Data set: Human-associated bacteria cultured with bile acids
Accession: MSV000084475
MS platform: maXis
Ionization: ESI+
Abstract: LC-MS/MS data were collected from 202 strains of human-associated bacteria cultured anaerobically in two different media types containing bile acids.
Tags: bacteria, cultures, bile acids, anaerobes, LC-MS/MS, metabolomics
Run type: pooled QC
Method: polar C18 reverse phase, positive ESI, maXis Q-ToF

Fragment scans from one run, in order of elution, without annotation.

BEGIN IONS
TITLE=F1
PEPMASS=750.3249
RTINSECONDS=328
118.0007 4
132.9854 5
204.8875 3
221.0042 3
272.9077 2
278.9097 3
304.8580 3
308.9171 3
336.1208 100
336.8350 2
337.1230 26
358.9021 3
371.0778 3
371.1585 2
437.1974 33
438.2128 4
470.8620 2
486.8675 2
513.2621 2
606.7040 2
619.8545 3
698.7355 3
END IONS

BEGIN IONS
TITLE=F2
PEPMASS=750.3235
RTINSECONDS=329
90.9747 3
308.0959 2
336.1215 100
336.8797 2
337.1222 23
437.1970 23
438.1982 12
439.1943 4
END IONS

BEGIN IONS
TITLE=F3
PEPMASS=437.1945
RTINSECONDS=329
174.8792 6
190.8881 6
190.9255 5
214.9104 6
216.9750 6
238.9313 5
258.9824 4
298.9244 5
303.1178 10
309.9115 7
316.0791 6
324.9399 5
325.0406 7
328.0897 6
336.1105 9
356.8849 5
398.0878 19
415.4783 7
416.1054 25
435.1843 4
435.2887 4
437.1975 100
END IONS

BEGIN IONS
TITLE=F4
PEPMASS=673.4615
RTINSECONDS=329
138.0593 11
138.0932 6
168.9393 5
227.1711 7
262.9242 11
264.9297 6
274.1518 5
300.9162 8
304.9210 6
330.9122 6
336.1216 100
337.1223 20
345.1851 6
356.8476 6
363.2425 6
412.8719 5
468.9153 7
517.9260 11
523.8325 7
541.0178 5
561.0057 7
608.0854 5
END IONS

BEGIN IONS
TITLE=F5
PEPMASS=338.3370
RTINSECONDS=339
80.9414 5
84.9601 6
85.0994 11
86.0937 5
97.0993 5
107.0838 5
112.0827 7
124.0112 5
132.9858 5
133.1042 6
156.1373 5
166.1656 5
174.1053 5
191.0072 7
214.9259 6
223.0952 5
238.9551 5
242.9162 6
261.0166 5
295.9116 7
308.0892 8
336.1210 100
END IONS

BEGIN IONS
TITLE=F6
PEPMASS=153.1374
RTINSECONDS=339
84.9578 17
94.9775 9
96.0833 9
97.0101 7
106.0658 10
110.9764 11
111.0175 11
111.0908 11
125.1066 5
127.9662 8
153.1391 100
END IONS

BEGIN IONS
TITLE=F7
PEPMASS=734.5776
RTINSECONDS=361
113.1038 14
173.0214 9
176.9740 9
183.0559 10
184.0739 100
185.0778 14
200.9475 14
228.8985 12
262.9197 18
272.9101 13
313.2049 13
322.1342 13
390.8845 11
392.8780 12
434.8252 12
438.2303 9
461.8824 15
472.8493 9
488.7636 12
508.8571 10
626.9436 14
667.9965 12
END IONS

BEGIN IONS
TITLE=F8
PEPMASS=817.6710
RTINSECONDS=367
90.9780 31
158.9632 14
184.0724 100
185.0798 10
195.1009 12
200.9494 10
216.9207 10
226.9488 14
263.9291 9
326.0699 12
352.9090 10
362.9575 10
410.8708 12
446.9098 11
474.9626 10
506.1794 15
520.8002 10
527.0165 10
596.9296 16
610.8529 10
682.8598 11
757.5831 13
END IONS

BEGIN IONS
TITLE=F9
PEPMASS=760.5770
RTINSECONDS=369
86.0955 9
90.9998 10
140.0661 15
184.0741 100
185.0788 6
200.9548 10
207.1010 6
226.9505 26
262.9132 8
389.0407 6
402.8682 6
418.7929 6
456.8555 7
496.9611 7
506.9479 8
524.3599 6
551.5248 9
553.0953 6
575.7897 6
644.0187 7
728.8237 6
760.5869 6
END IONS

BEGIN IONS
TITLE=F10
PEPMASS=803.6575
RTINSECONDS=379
86.0972 5
124.9997 4
168.9954 6
184.0732 100
184.1985 4
185.0771 12
186.0779 7
194.0533 5
226.9510 10
326.8887 5
332.9091 4
336.9364 4
346.7956 4
396.8264 5
428.2073 4
440.8893 5
465.1449 4
472.8907 5
479.1904 5
505.8638 4
670.2856 4
749.5945 7
END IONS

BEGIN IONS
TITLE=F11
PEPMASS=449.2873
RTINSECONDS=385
128.9551 17
224.8755 5
238.1173 9
243.0194 9
246.9487 7
260.1071 7
310.8316 10
315.1917 7
317.2097 8
360.3376 9
374.3817 8
382.2419 8
385.3182 9
403.2231 6
435.2192 8
445.3066 8
447.3479 7
449.2886 100
END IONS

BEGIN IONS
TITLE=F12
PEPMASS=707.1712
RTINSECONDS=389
86.0964 3
124.9996 10
126.0035 7
158.9644 5
168.9716 4
184.0739 100
185.0780 13
186.0743 3
204.0619 4
227.9546 4
264.9289 7
300.0573 4
300.8669 4
340.9083 3
366.8803 4
378.2472 3
477.2029 5
559.4122 5
651.3839 4
658.9983 3
660.9546 4
707.1686 36
END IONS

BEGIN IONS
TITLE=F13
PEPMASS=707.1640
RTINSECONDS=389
85.0992 4
86.0965 4
124.9992 6
144.0684 3
170.9659 3
175.0275 5
184.0361 4
184.0724 100
185.0770 7
215.0646 3
226.9543 10
238.9953 3
278.2873 3
299.1169 3
355.0585 4
482.8035 4
497.3423 3
565.5516 3
605.5466 3
692.5533 3
703.6853 3
707.1628 16
END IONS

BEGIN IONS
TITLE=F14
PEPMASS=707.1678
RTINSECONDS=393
86.0943 2
90.9773 3
97.0981 2
120.9871 4
184.0734 100
185.0728 4
200.9537 11
201.9496 3
300.9130 3
344.8720 3
357.0715 3
436.8866 2
489.7097 2
563.5528 3
627.3980 3
636.9675 3
664.9792 3
691.5578 3
704.5409 3
705.4158 2
705.4712 4
707.1613 15
END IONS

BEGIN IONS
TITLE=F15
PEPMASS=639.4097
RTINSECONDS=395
122.0668 10
129.0672 9
133.1002 8
148.9536 9
168.1732 9
184.0703 8
200.9466 16
203.1298 11
215.1087 12
226.9538 14
230.9743 9
242.8432 9
259.1181 8
296.8660 10
301.1286 8
303.1926 8
352.8464 10
369.1379 11
497.1683 7
599.0928 11
600.9559 9
639.4064 100
END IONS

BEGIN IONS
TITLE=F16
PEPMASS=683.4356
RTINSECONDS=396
89.0580 9
90.9731 10
107.9669 7
122.9824 9
140.1168 12
174.9527 10
184.9809 6
254.8976 8
282.9034 15
299.0626 10
323.0749 11
341.0257 9
345.2377 9
355.2698 9
384.7620 9
423.1693 8
444.2239 10
474.9897 9
526.7880 9
630.3243 9
679.4665 7
683.4346 100
END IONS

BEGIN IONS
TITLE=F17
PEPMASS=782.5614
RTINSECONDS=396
95.0853 11
146.9810 39
174.9476 8
184.0748 100
184.8913 6
185.0772 6
201.9545 6
253.8777 6
334.8570 8
352.8164 7
378.9139 7
379.8244 6
388.3655 7
477.2204 6
578.5262 11
599.5125 14
600.5012 10
636.0361 6
722.5410 7
723.5007 9
723.5551 8
782.5687 11
END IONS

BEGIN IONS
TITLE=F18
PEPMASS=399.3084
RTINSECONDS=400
111.0448 5
128.9528 4
134.9790 4
184.0726 7
189.1668 6
190.9196 4
209.0768 4
264.2756 7
273.2618 3
283.2659 4
296.2885 4
399.3102 100
END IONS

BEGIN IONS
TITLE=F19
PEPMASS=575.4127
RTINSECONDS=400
174.9549 9
179.0427 12
184.0743 9
184.8884 5
195.0628 8
200.0025 5
223.1020 12
239.9507 8
244.8476 11
323.9077 6
335.9655 7
346.7856 11
378.9172 6
386.2144 10
411.2847 7
463.1501 9
506.9912 11
517.3621 9
572.5304 11
575.4100 100
END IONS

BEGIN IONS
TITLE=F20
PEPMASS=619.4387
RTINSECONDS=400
125.9928 14
285.9551 7
287.9495 12
289.9520 7
311.9453 7
331.9520 18
351.9609 7
353.9541 13
371.9667 7
393.9734 33
395.9740 10
413.9771 12
415.9714 23
455.9879 49
457.9857 12
475.9961 35
477.9941 32
479.0027 9
540.0073 100
541.0139 16
558.0186 38
619.4379 36
END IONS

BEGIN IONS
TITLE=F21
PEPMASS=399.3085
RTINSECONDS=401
81.0695 3
184.0721 10
185.0701 3
270.8022 3
292.2930 4
360.0778 2
379.3102 2
397.2885 2
399.3068 100
END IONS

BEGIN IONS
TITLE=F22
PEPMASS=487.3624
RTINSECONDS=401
88.0778 5
90.9771 6
184.8891 6
211.0300 5
216.9214 6
228.2332 4
244.2232 7
264.9245 5
282.9764 5
283.2616 10
284.2700 4
312.3006 5
321.8471 5
333.2109 5
406.2231 9
419.1629 5
429.1832 4
443.2765 4
484.4766 12
485.2411 5
485.3689 4
487.3597 100
END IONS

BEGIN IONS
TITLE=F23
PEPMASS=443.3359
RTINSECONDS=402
128.9511 11
170.0946 5
175.0362 4
184.0697 6
189.0586 5
192.0690 4
224.8739 5
243.1226 6
309.1902 6
315.2007 5
350.1996 6
359.1965 5
377.2277 5
397.2773 6
443.3353 100
END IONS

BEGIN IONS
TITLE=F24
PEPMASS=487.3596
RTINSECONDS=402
88.0741 4
90.9762 5
97.0290 5
162.9995 6
172.9592 5
177.0511 4
184.8831 4
215.1317 4
216.9202 4
228.2349 8
250.1597 5
256.2688 5
283.2733 4
284.2617 5
311.2820 4
319.2174 5
393.1147 5
416.2915 5
421.2581 4
484.4911 6
485.4781 4
487.3608 100
END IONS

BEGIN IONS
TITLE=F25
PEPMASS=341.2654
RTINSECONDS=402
87.0675 10
93.0694 6
97.0638 9
109.1022 8
111.1178 11
114.0874 7
115.0747 8
121.1000 16
128.1051 9
129.1125 8
141.0421 8
143.1267 9
156.1392 8
167.1400 6
194.0930 6
210.1961 5
212.2446 9
248.2415 5
280.2609 5
301.1236 9
339.3406 6
341.2657 100
END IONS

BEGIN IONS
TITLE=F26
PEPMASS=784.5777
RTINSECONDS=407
86.0954 7
90.9772 5
124.9996 4
146.9815 18
174.9521 4
184.0729 100
185.0847 5
200.9553 4
226.9590 4
242.9428 3
264.2677 5
310.9262 10
320.2167 3
383.1625 3
577.5099 5
598.5591 4
599.4960 10
600.4969 4
661.6196 3
723.5473 3
724.5462 4
782.5776 7
END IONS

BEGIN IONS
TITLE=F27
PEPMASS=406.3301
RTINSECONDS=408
96.0800 11
111.1186 9
134.1732 4
140.1520 10
142.9396 6
200.9510 6
235.0470 5
276.1479 6
291.1385 11
315.1796 6
336.1211 6
349.1644 7
406.3317 100
END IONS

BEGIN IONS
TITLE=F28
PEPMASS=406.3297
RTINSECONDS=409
149.0225 9
158.9606 8
177.0911 8
179.0682 9
184.0719 15
185.8906 8
186.8907 7
198.9569 8
204.0674 7
223.0538 6
223.0956 7
235.1651 5
242.1247 8
242.9655 5
264.2710 12
363.2516 8
385.2750 4
406.3314 100
END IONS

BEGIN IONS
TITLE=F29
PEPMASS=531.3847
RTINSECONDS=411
80.9451 5
90.9770 5
147.9983 6
149.0211 5
153.1397 7
158.9637 9
169.0747 6
184.8910 6
189.0009 5
190.9741 4
200.9521 22
226.9534 12
263.1282 5
279.9964 8
330.1410 5
362.9206 5
446.3643 5
469.2577 5
511.2713 4
528.3088 4
529.4121 10
531.3860 100
END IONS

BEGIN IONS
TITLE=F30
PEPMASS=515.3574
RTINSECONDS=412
90.9788 17
102.0936 12
104.1105 10
106.9507 15
128.9541 26
184.8883 12
211.0100 8
256.2615 46
257.2665 48
274.2899 9
283.2646 100
284.2659 30
311.2977 9
331.2156 9
376.4459 11
377.2475 9
384.7778 8
397.3773 9
512.4979 25
513.2047 9
513.5079 25
515.3551 79
END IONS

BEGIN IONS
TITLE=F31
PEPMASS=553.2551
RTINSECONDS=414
120.0118 5
148.0836 4
149.0409 6
163.1097 8
200.9527 12
221.0193 6
280.9761 6
281.1444 4
284.9766 7
299.3485 9
328.2773 5
352.9308 5
357.1472 5
391.2018 5
419.1797 12
420.1714 4
422.9328 9
550.6292 26
551.2653 4
551.3832 6
551.6314 40
553.2559 100
END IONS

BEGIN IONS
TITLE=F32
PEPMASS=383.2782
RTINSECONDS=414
81.0697 8
96.0874 10
124.9981 9
128.1068 11
148.9363 10
177.0051 6
182.8941 12
185.0784 8
208.9706 7
209.0779 8
246.1087 9
264.2620 10
265.2724 15
319.1613 7
322.1158 8
324.1816 9
338.3483 11
343.1280 7
383.2764 100
END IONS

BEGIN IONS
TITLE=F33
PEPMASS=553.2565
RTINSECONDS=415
90.9747 5
109.1031 7
123.0409 6
158.9652 8
170.9399 5
184.0802 5
184.8910 6
215.0072 6
216.9222 5
237.1471 5
253.8769 5
257.2666 6
275.1217 5
279.1491 6
343.2231 5
397.2816 5
419.1740 12
485.1028 5
550.6284 61
551.3566 5
551.6261 15
553.2569 100
END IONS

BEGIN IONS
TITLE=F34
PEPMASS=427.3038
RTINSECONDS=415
90.9761 100
95.0839 6
158.9628 81
193.0805 7
197.0744 4
199.9663 4
204.1076 6
222.9234 7
226.9544 17
244.8452 5
288.9614 4
301.1326 5
311.2958 5
315.1581 5
357.1417 4
361.2255 5
376.1688 4
398.2733 3
425.3623 5
427.3026 92
END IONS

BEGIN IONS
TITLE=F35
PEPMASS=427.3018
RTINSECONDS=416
90.9768 81
106.9529 5
111.1150 5
129.0572 4
158.9661 72
179.0762 13
184.8907 7
189.0191 12
202.0352 5
202.9020 6
221.0796 5
226.9514 9
297.2409 5
301.1438 7
315.1612 4
327.2948 5
359.2248 5
363.0883 4
424.4529 5
425.2811 21
425.3564 5
427.3024 100
END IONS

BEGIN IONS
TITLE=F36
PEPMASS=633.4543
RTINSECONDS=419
90.9777 13
123.0421 5
158.9635 34
196.9783 7
203.0780 5
225.0596 5
226.9532 100
227.9595 5
252.8793 6
264.2684 38
265.2681 5
275.0181 6
282.2797 11
294.8646 8
357.1441 5
363.2828 6
375.1028 5
453.8379 6
501.3591 6
586.5315 5
631.4454 5
633.4562 77
END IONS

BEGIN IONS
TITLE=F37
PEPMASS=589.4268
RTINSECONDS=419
104.9902 6
140.0685 4
158.9626 12
162.9985 6
184.8893 7
216.1224 5
252.8722 14
252.9590 6
253.8900 4
254.8744 4
278.1871 5
320.9023 5
352.9365 4
357.1532 9
411.0909 6
443.2253 4
476.9743 5
524.3246 5
546.3746 5
554.3669 8
582.3939 6
589.4310 100
END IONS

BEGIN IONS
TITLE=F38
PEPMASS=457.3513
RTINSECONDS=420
83.0577 5
90.9738 5
179.0728 5
182.9009 11
184.8883 34
212.2377 5
227.2261 6
233.0526 6
239.1205 7
252.8749 5
259.0341 4
315.1494 3
329.1751 4
391.2697 6
437.2342 4
454.4482 5
455.2925 6
457.3507 100
END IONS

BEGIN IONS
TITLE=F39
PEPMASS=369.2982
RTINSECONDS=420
81.0700 10
85.0997 10
90.9760 10
128.9499 8
135.0149 7
155.0852 9
184.8887 17
185.9006 7
202.8914 8
207.0964 7
242.9156 4
264.2688 5
283.0990 6
284.2856 6
299.0574 10
324.3100 9
335.1839 7
367.2111 9
369.2968 100
END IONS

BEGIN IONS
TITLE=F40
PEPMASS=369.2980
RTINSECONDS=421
83.0850 10
90.9763 6
106.9627 9
181.0792 11
183.0820 8
184.0759 8
184.8895 17
185.8865 9
186.8873 9
195.0401 8
196.1513 8
210.1776 11
217.1168 8
260.0210 8
266.9955 6
269.9793 10
284.2950 7
285.0045 11
299.0623 10
316.0854 6
324.3372 9
369.2994 100
END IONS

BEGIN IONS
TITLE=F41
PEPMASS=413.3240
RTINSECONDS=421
104.1082 4
119.0802 6
121.0992 6
128.9527 12
184.8923 3
185.8881 10
185.9460 3
208.9610 6
210.0491 5
211.0496 6
343.2296 6
411.3064 4
413.3244 100
END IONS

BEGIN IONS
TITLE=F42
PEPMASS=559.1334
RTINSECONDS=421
90.9768 12
106.9661 7
158.9601 7
163.9420 7
184.8897 7
200.9522 9
216.9232 26
226.0641 6
226.9541 27
262.2531 6
278.1106 6
283.2613 8
286.0175 7
301.2012 6
325.3147 7
357.1451 10
420.9026 6
494.2317 7
499.0085 6
557.3906 7
557.4557 7
559.1319 100
END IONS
